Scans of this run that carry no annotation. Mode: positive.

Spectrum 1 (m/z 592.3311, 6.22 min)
strong (above 25% of base peak): 104.1069 146.9855 533.2648 534.2709 592.3357
weak (below 25%): 135.1233 243.2863 271.1208 277.1309 289.1457 333.2014 363.0113 373.2061 379.2085 383.1407 385.2315 485.7610 489.2592 494.2192 507.2480 507.2944 508.2490

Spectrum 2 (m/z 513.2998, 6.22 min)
strong (above 25% of base peak): 513.3044
weak (below 25%): 104.1064 115.0531 132.1074 141.1461 155.0095 163.1441 184.0777 191.1827 226.9473 229.1593 230.0459 237.1057 313.2667 317.2387 357.0901 371.2172 419.2103 433.3116 459.2471 461.2517 477.7628

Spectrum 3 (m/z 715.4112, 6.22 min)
strong (above 25% of base peak): 369.2055
weak (below 25%): 151.0703 153.0508 221.1238 335.1843 349.1692 370.2086 371.0792 371.2140 439.2726 447.8609 449.8299 505.3374 508.0432 513.3187 516.8417 527.3872 534.2848 567.1398 602.2714 609.2348 713.3017

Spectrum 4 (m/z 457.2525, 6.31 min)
strong (above 25% of base peak): 250.0941 331.1505
weak (below 25%): 151.0678 172.1233 209.0817 217.1202 217.1905 239.0921 255.1075 257.0885 269.2104 297.0672 297.1016 313.1612 315.1118 332.1439 332.1594 364.2902 380.0693 381.1875 412.8453 457.2473

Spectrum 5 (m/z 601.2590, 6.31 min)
strong (above 25% of base peak): 601.2611
weak (below 25%): 123.0806 145.1007 160.0400 163.0806 189.0341 200.1461 223.1229 227.0342 228.1481 233.1245 243.0442 270.9864 300.0900 319.2272 327.1982 353.2494 428.8365 429.1457 445.3037 465.2953 516.9593

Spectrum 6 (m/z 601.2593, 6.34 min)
strong (above 25% of base peak): 601.2637
weak (below 25%): 104.1043 122.1021 169.0999 196.1455 215.1479 243.1153 257.1903 258.0144 262.0226 347.0486 373.2518 394.2518 419.1854 420.4699 423.2290 489.1966 504.3321 531.3061 535.1526 553.1743 599.2448

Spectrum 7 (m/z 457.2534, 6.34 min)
strong (above 25% of base peak): 176.9939 331.1562 417.2369
weak (below 25%): 95.0874 107.0799 120.9643 137.0921 145.9971 154.1532 156.0366 189.1544 192.9565 195.0058 209.0788 210.9676 266.2878 270.1651 308.9437 350.1997 357.9288 409.2392 420.2271

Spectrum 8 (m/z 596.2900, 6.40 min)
strong (above 25% of base peak): 207.9998 389.3050 390.3100
weak (below 25%): 110.0255 120.9666 146.9829 184.0696 208.1305 264.1343 282.9793 307.2274 365.2067 411.2924 446.7922 494.2330 509.2634 510.2594 535.2788 536.2794 561.2227 594.3497 596.2849

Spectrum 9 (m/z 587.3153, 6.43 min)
strong (above 25% of base peak): 587.3192
weak (below 25%): 107.0717 125.0646 161.1395 166.0677 184.0763 219.1482 241.1428 253.0739 270.1221 315.2071 337.2021 347.2416 363.8269 371.2400 373.2059 390.3104 404.8615 405.3089 413.1971 478.2282 485.2784

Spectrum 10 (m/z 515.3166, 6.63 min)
strong (above 25% of base peak): 515.3184
weak (below 25%): 104.1062 143.0389 184.0730 189.1651 201.0307 225.0857 249.1785 259.0733 316.0444 329.1768 354.2760 365.1958 373.2705 394.9905 414.8160 420.9020 445.2775 450.1961 460.2381 460.2893 481.2567

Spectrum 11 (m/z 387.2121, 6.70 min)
strong (above 25% of base peak): 121.1016 324.3255 325.3309
weak (below 25%): 93.0704 109.0975 117.0549 123.0830 125.0003 133.0655 145.0195 155.1138 164.0786 173.0989 181.0780 203.1080 251.1626 253.8475 289.9928 299.1257 331.9317 367.2063 372.3229

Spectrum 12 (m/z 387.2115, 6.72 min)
strong (above 25% of base peak): 159.0422 165.0232 229.1152 271.1293 299.1256 324.3260
weak (below 25%): 93.0666 156.0770 163.1164 163.1443 193.0864 193.1196 230.1608 232.1033 233.0928 248.9061 269.1683 297.1523 320.0491 324.2319 325.3355 345.1944

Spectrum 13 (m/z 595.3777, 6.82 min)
strong (above 25% of base peak): 595.3792
weak (below 25%): 108.0852 157.1027 173.1298 208.0010 226.9500 270.3215 279.1985 305.1339 335.1548 356.1764 359.2893 365.2972 373.1288 379.2430 393.2250 406.8458 440.2445 440.8795 486.7786 491.3338 524.3654

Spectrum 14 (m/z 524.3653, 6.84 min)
strong (above 25% of base peak): 104.1074 184.0737 341.3046
weak (below 25%): 97.1008 105.1099 106.0526 121.0641 125.0028 129.8411 149.0929 155.0111 185.0758 249.1129 258.1251 268.0066 301.1388 342.3031 434.2148 506.3648 507.3510 522.6397 524.3683

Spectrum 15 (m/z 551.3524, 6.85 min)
strong (above 25% of base peak): 184.0745 551.3574
weak (below 25%): 123.0827 128.1008 135.0006 181.1178 216.9265 270.2758 271.3139 274.1569 275.1695 278.1553 293.1422 305.1757 402.1508 421.2784 459.1337 461.2641 489.3156 508.9179 517.3979 549.3288

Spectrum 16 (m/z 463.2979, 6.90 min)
strong (above 25% of base peak): 294.3158 463.3029
weak (below 25%): 95.0854 98.9816 136.9312 167.0743 184.0704 206.0935 232.1026 293.0602 295.3240 312.3242 333.2480 337.1139 351.1460 392.2833 417.2303 418.3095 419.9433 448.3097 460.4135 461.2429

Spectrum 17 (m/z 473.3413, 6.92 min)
strong (above 25% of base peak): 473.3466
weak (below 25%): 133.0630 134.9984 152.1215 163.1492 183.1323 279.1655 300.8870 305.0543 305.1273 307.8518 309.1067 312.1583 326.3457 327.1731 329.1885 335.1551 355.8989 366.8245 372.1726 414.3632 458.5117

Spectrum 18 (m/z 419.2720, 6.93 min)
strong (above 25% of base peak): 419.2774
weak (below 25%): 157.0255 179.9734 209.0789 211.1154 241.0780 249.1100 276.8990 281.1242 300.9215 303.1524 304.1720 307.2271 333.1724 333.2051 360.1693 361.2767 363.2351 372.1802 374.8765 403.3294 417.2719

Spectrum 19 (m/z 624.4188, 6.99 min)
strong (above 25% of base peak): 184.0735
weak (below 25%): 107.9716 175.1128 185.0782 210.0787 215.1395 223.0980 224.1086 225.9800 238.0872 239.0861 262.9323 297.1292 327.1855 348.1548 371.9232 454.9817 483.3954 504.3092 510.3068 517.6838 525.3510

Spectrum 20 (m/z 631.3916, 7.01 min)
strong (above 25% of base peak): 327.1928
weak (below 25%): 164.0758 210.0093 223.1051 225.0772 237.0990 240.2875 278.1024 288.9293 312.1512 315.1542 319.2160 328.1996 329.1974 399.2617 403.8330 427.2183 523.0587 571.3383 581.4095 628.3652 631.3995

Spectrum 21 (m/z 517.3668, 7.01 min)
strong (above 25% of base peak): 517.3701
weak (below 25%): 132.9826 143.0463 184.0761 185.0819 202.8893 211.0980 274.0549 279.9907 293.0606 300.8800 314.1551 319.1485 321.1783 327.1910 339.2188 361.2274 365.1910 389.3163 406.1038 406.1519 439.8316

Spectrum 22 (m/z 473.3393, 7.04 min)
strong (above 25% of base peak): 473.3460
weak (below 25%): 123.0384 179.1411 185.1250 189.0858 204.9837 205.0806 213.0396 247.0721 256.9158 277.1338 308.2251 313.2171 318.9277 324.8799 373.0940 402.8412 417.2926 434.2310 455.2143 457.3270 458.3533

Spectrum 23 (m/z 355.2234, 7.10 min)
strong (above 25% of base peak): 92.0573 107.0864 117.0715 118.0741 122.0893 127.1071 134.0962 145.1046 147.0900 155.0874 157.1053 159.1183 164.0605 172.1154 174.1294 186.1326 234.0810 236.8723 248.0493 295.1870 313.1998 326.2089

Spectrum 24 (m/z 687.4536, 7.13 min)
strong (above 25% of base peak): 355.2257 356.2306
weak (below 25%): 123.0848 134.9982 276.9581 297.2417 305.2588 311.1494 326.9278 332.9466 353.2098 356.0034 372.2602 385.2347 400.2211 483.3375 530.2787 602.3876 617.3133 631.3461 631.3961 685.3504

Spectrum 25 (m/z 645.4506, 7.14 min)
strong (above 25% of base peak): 104.1071 132.1035 178.1023 645.4564
weak (below 25%): 184.0726 197.0832 270.9207 288.9268 308.9806 320.1589 327.9509 373.1904 375.1808 379.2238 395.2919 398.0705 401.2654 419.8663 454.2683 472.8466 587.3412 630.4021

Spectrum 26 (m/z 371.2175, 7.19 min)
strong (above 25% of base peak): 245.1154 246.1205
weak (below 25%): 107.0862 118.0699 119.0866 131.0857 132.0915 133.0998 147.0805 178.9151 197.1394 205.0810 213.1243 215.1424 221.1446 226.1326 226.1656 232.9408 244.0941 245.1534 256.0303 281.0776

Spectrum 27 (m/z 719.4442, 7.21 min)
strong (above 25% of base peak): 245.1162 371.1845 371.2194
weak (below 25%): 121.0271 163.0705 164.0825 182.0540 184.0744 185.0820 213.1259 219.1014 220.1140 226.9501 246.1207 249.1321 259.0645 353.2068 354.2117 369.2012 372.1880 372.2253 373.1908

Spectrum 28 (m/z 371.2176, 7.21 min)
strong (above 25% of base peak): 245.1158
weak (below 25%): 109.0642 109.1017 132.0834 166.0781 167.0876 168.1002 175.1445 183.1190 211.0520 218.0980 220.1160 221.1328 233.1171 244.1160 246.1193 249.1731 259.0550 281.1912 315.1722 328.0704 330.2355

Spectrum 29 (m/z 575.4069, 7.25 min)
strong (above 25% of base peak): 575.4125
weak (below 25%): 57.9377 119.0818 158.9666 184.0733 193.1192 213.0978 219.0981 235.0929 247.0535 249.1601 263.1256 270.9666 301.2977 324.8766 345.2381 350.1700 353.2192 354.9756 368.1747 369.1606 485.3528

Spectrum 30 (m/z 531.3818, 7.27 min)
strong (above 25% of base peak): 531.3870
weak (below 25%): 107.9650 125.0020 130.1585 147.1090 206.8855 219.1418 277.1201 279.1182 300.0513 333.9529 345.2854 365.1178 373.3165 379.1919 385.2030 388.9030 420.2488 427.8592 467.2838 526.5542 529.2964

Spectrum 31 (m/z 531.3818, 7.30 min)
strong (above 25% of base peak): 531.3858
weak (below 25%): 179.0958 187.1070 201.0760 218.9330 248.9620 254.1036 267.1275 279.1651 281.0436 283.0825 287.0846 329.2024 333.2772 384.8404 404.8009 455.2780 464.3507 471.3803 473.3003 529.3395 529.3577

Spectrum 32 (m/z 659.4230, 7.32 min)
strong (above 25% of base peak): 353.2097 354.2139
weak (below 25%): 95.0895 139.0707 178.0164 253.1532 286.9299 329.2085 330.2086 331.2086 351.2101 353.2725 355.2164 357.1728 389.8702 405.6548 419.2388 457.1107 499.3291 500.8111 598.3948 624.3558

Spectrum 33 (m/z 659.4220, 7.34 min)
strong (above 25% of base peak): 353.2104
weak (below 25%): 107.9673 113.0658 159.1147 211.1038 239.0089 255.1932 329.2077 354.2113 359.1802 360.2257 377.2847 450.8517 469.3091 478.7854 489.3642 526.8295 591.6708 598.3312 613.1380 618.2936 626.3314

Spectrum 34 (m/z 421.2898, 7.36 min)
strong (above 25% of base peak): 403.2816 404.2942
weak (below 25%): 139.0777 147.0449 152.9917 155.0813 247.8895 255.1233 263.1290 265.1408 279.1454 291.1660 291.2000 331.2968 332.1921 333.2086 353.8817 363.2754 385.2860 401.2017 405.2971 419.3095

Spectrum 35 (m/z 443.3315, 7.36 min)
strong (above 25% of base peak): 443.3328
weak (below 25%): 75.0153 165.0996 167.0025 178.0190 184.0788 191.9374 193.0916 210.1016 221.0378 226.9562 243.1465 262.9256 304.9325 313.1224 355.2270 356.8606 369.1761 370.1173 385.2626 397.1936 397.2848

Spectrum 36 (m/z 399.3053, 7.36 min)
strong (above 25% of base peak): 399.3076
weak (below 25%): 95.0875 101.0607 119.0862 121.0992 125.0957 129.9863 156.1115 172.0815 181.0804 189.0177 199.1534 211.0980 235.0655 235.1052 287.1254 297.8429 311.0902 315.1541 320.8466 379.3130 396.1075

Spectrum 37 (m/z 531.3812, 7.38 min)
strong (above 25% of base peak): 531.3868
weak (below 25%): 132.9825 183.0781 200.9321 205.0777 262.9318 287.8404 294.1071 315.1855 319.1267 321.2492 329.1916 329.2241 390.3060 420.8126 421.2536 461.2894 470.7928 471.3371 473.3267 513.2728 529.4038

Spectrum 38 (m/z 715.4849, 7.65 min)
strong (above 25% of base peak): 355.2239 356.2280 379.2215 383.2517
weak (below 25%): 107.9692 135.0467 184.0748 221.1854 283.1125 355.0652 357.2316 357.9473 358.2147 361.2722 378.3329 380.2307 381.2349 384.2586 384.2675 403.1167 445.9036 654.3342

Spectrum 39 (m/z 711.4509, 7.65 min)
strong (above 25% of base peak): 355.2240 356.2275 378.3328 379.2238
weak (below 25%): 172.0029 265.9609 281.1336 354.1919 357.2300 377.1913 377.2686 378.2279 379.1302 379.1729 379.3352 380.2299 380.3364 382.2989 383.2569 384.2470 393.1497 644.4397

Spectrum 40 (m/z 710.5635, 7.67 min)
strong (above 25% of base peak): 355.2251 356.2252 378.3349
weak (below 25%): 90.9757 181.0934 288.9284 304.9110 333.0336 333.2697 357.2263 371.1626 377.2182 377.3072 379.2317 379.3308 380.2259 380.3443 381.2955 415.8665 440.2816 553.8103 620.4866

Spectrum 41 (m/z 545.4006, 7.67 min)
strong (above 25% of base peak): 545.4012
weak (below 25%): 132.1025 140.0484 144.0929 181.0934 194.1131 247.1689 313.1816 322.8633 344.9048 355.2151 382.8438 401.3086 424.2527 441.3304 454.8276 469.2521 483.2104 485.3169 491.2582 517.3700 543.1510

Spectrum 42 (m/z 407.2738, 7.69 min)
strong (above 25% of base peak): 281.1761 295.1539 407.2787
weak (below 25%): 107.0841 126.1017 143.9666 146.1070 149.0250 167.0978 205.1208 212.0592 221.9028 224.9072 242.9294 263.1775 275.1895 297.1565 321.0892 347.2455 348.1436 391.8021 405.2582

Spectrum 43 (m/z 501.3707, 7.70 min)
strong (above 25% of base peak): 501.3759
weak (below 25%): 124.0496 125.0980 158.9642 172.0607 187.1508 195.0991 197.1141 222.1608 225.0743 228.8912 229.1623 298.9156 319.0491 339.1676 353.1934 392.2750 414.8535 415.2103 429.3025 455.3466 499.3104

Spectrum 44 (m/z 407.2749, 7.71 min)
strong (above 25% of base peak): 295.1510 407.2785
weak (below 25%): 112.0460 119.0840 127.1116 132.1005 137.0922 149.0241 150.0251 158.9642 167.1131 169.0493 191.0781 198.8951 239.7511 246.8879 281.1735 283.0963 296.1611 318.2319 349.2472 351.1913

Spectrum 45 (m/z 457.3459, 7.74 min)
strong (above 25% of base peak): 457.3484
weak (below 25%): 164.0985 178.0107 192.1108 197.0802 223.0719 224.9067 234.0502 241.0281 261.1374 267.1729 272.9157 287.2362 290.9992 295.2036 331.2094 342.8751 347.2485 377.1604 391.1280 419.2339 455.2480

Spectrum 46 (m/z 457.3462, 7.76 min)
strong (above 25% of base peak): 457.3511
weak (below 25%): 111.1167 158.9691 195.0156 209.0826 215.1831 262.1388 295.1903 296.1978 299.1769 313.2139 331.1410 331.2170 345.1087 369.2219 373.2250 387.1437 395.2049 411.3018 429.2980 455.2699 455.2996

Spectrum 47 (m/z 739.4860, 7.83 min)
strong (above 25% of base peak): 381.2392 382.2439
weak (below 25%): 200.9549 264.9367 288.9155 316.9019 331.1592 331.2167 331.9673 348.2994 376.3228 383.1210 383.2444 413.8203 444.0278 468.8910 470.8581 471.2555 586.8061 601.8170 671.3821 733.2382

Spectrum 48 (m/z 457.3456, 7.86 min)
strong (above 25% of base peak): 181.0831 184.0761 193.9444 255.1710 256.9098 277.2103 319.1841 320.1127 321.0035 322.8783 343.1780 344.1926 349.1951 369.2411 372.3491 381.1525 388.8962 399.2549 405.2661 413.2619 417.3013 451.2703

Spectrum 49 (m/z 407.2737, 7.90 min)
strong (above 25% of base peak): 121.1041 281.1734 282.1743 407.2764
weak (below 25%): 91.0537 97.1008 113.1017 135.0122 164.1165 165.0612 175.1510 189.1572 203.1822 215.1719 224.8981 227.1811 246.1878 249.1853 295.1605 315.2672 344.2050 347.2601

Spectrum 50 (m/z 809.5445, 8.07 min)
strong (above 25% of base peak): 403.2819 404.2843 427.2440 429.2598 430.2671
weak (below 25%): 158.9615 176.9794 184.1055 371.0325 385.2708 403.3367 404.9130 425.2989 427.2877 429.4131 430.3621 430.9073 431.2658 566.7936 674.7373 698.4008 717.4684

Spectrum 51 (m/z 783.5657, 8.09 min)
strong (above 25% of base peak): 403.2834 404.2837
weak (below 25%): 184.0708 242.9295 289.2134 310.9184 330.2835 362.9318 385.2646 398.8654 399.2153 400.2181 401.2817 405.2841 406.8784 407.2758 421.2094 427.2456 448.1179 470.8325 514.8846 723.4313

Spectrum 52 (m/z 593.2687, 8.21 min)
strong (above 25% of base peak): 593.2719
weak (below 25%): 151.0699 208.0034 217.1019 221.1675 227.0515 230.9335 236.9268 250.1847 255.1131 275.1656 328.1592 395.1921 401.2246 417.3083 467.4128 480.8156 487.2520 552.8456 553.2200 590.2421 591.2386

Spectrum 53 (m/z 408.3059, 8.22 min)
strong (above 25% of base peak): 137.0792 164.1050 178.1186 179.1222 192.1346 206.1516 250.1794 267.1660
weak (below 25%): 94.0317 95.1030 108.0416 136.0734 138.9838 150.0906 182.1182 221.1746 240.0931 251.1943 266.1701 281.1640 282.1693 295.1493

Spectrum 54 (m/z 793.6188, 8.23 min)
strong (above 25% of base peak): 221.1752 222.1844 245.9536 250.1797 266.1855 362.3060
weak (below 25%): 184.0706 206.1566 220.1723 267.1179 288.9221 295.1834 331.2279 363.3083 405.3200 406.2881 407.2788 407.3679 408.2961 409.2177 464.2481 593.8947

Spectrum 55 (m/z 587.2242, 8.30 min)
strong (above 25% of base peak): 587.2269
weak (below 25%): 158.9641 174.9573 211.1009 315.1576 315.2212 331.9056 399.2070 424.1550 430.2965 436.2202 483.2269 483.2856 491.3473 500.2379 511.2141 527.2018 529.2441 543.2363 545.2458 560.5949 578.8353

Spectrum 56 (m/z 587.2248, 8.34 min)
strong (above 25% of base peak): 587.2293
weak (below 25%): 176.9844 226.9496 285.1216 314.1648 331.2626 339.2252 395.3464 430.2583 447.2448 456.2247 483.2231 501.1972 502.2581 509.1772 511.2076 512.2085 527.2104 529.3755 530.2047 543.2340 544.2405

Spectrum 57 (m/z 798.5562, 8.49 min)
strong (above 25% of base peak): 184.0732 185.0780 798.5609
weak (below 25%): 124.9978 216.9294 226.9527 243.9383 265.9644 269.8538 281.1539 336.8548 392.9016 441.2557 443.2479 444.2583 506.3485 573.1989 579.3906 590.1950 632.0469 722.5154 795.5217

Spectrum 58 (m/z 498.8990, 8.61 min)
strong (above 25% of base peak): 226.9539
weak (below 25%): 146.9835 158.9629 161.1341 172.1203 227.9522 237.1107 243.0249 259.1982 294.9471 301.1590 321.0527 334.2477 341.1737 348.1664 373.2397 378.2703 415.2701 478.2838 496.3261 497.2699 497.3331

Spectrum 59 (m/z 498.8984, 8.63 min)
strong (above 25% of base peak): 158.9669 226.9530
weak (below 25%): 123.0405 157.0824 180.1064 207.1776 227.9477 279.1614 293.1723 294.9435 336.1860 347.7379 362.9193 363.1772 365.1558 386.2310 387.2721 425.3312 431.3117 433.3932 457.1052 464.3372

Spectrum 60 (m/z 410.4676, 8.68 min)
strong (above 25% of base peak): 109.0285 122.1239 123.0781 147.1187 171.1217 186.2275 197.0773 214.2524 239.0915 249.1785 263.1607 267.1272 270.3211 273.3201 277.1302 284.1179 301.2177 323.2317 343.2215 374.1246 382.8866

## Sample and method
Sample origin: Acropora yongei
MS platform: maXis
Material: coral tissue extract
Method: C18 UPLC, positive ESI, maXis Q-TOF
Extract: 70% methanol
Study: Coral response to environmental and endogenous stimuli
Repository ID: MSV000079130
